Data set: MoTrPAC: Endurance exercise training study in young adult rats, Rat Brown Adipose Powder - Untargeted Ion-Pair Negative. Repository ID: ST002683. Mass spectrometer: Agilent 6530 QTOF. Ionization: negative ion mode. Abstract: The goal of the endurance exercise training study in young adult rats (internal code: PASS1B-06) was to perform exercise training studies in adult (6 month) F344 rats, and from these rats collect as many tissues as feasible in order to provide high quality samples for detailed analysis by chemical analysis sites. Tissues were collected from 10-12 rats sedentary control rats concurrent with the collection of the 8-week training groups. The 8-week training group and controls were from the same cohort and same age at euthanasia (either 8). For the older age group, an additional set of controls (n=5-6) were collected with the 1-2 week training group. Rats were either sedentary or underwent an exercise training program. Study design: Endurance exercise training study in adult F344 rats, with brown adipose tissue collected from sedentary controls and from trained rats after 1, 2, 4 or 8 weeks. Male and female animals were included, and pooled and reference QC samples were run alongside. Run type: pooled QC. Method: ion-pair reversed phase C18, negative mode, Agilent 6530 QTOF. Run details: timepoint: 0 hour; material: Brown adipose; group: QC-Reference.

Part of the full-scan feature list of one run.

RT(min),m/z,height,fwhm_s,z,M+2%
14.75,397.218,4.7e3,9,-,-
14.75,659.329,3.0e3,8,-,-
14.77,730.603,3.9e3,16,-,-
14.77,568.346,3.7e3,6,-,-
14.77,494.329,3.0e3,9,-,-
14.77,497.304,2.5e3,14,-,-
14.78,996.724,6.0e3,6,-,-
14.78,316.917,5.4e3,8,-,-
14.78,1081.703,3.5e3,5,-,-
14.78,573.320,1.9e3,15,-,-
14.78,293.176,1.8e3,8,-,-
14.80,557.421,6.2e3,6,-,-
14.80,570.327,2.9e3,17,-,-
14.80,62.986,2.3e3,15,-,-
14.80,495.296,2.2e3,15,-,-
14.82,829.293,4.5e3,12,-,-
14.83,496.312,5.4e3,16,-,-
14.83,531.274,4.3e3,5,-,-
14.83,921.030,3.1e3,9,1,-
14.83,1006.001,2.6e3,28,-,-
14.85,1013.268,6.8e3,9,-,-
14.85,501.281,6.6e3,5,-,-
14.85,1098.245,5.6e3,9,1,-
14.85,759.338,5.2e3,9,-,-
14.85,307.194,4.0e3,8,-,-
14.85,520.268,4.0e3,5,-,-
14.85,337.187,3.5e3,9,-,-
14.85,1021.532,2.5e3,9,-,-
14.85,1106.509,2.3e3,9,1,45
14.85,836.591,2.1e3,8,-,-
14.85,565.334,2.0e3,18,-,-
14.87,552.331,6.2e3,6,1,-
14.87,929.294,4.3e3,9,1,-
14.87,507.274,4.3e3,5,-,-
14.87,378.157,4.3e3,5,-,-
14.87,818.500,4.1e3,5,1,-
14.87,751.075,4.0e3,10,1,-
14.87,780.528,3.0e3,8,1,-
14.87,853.588,2.8e3,9,1,-
14.87,388.180,2.6e3,8,-,-
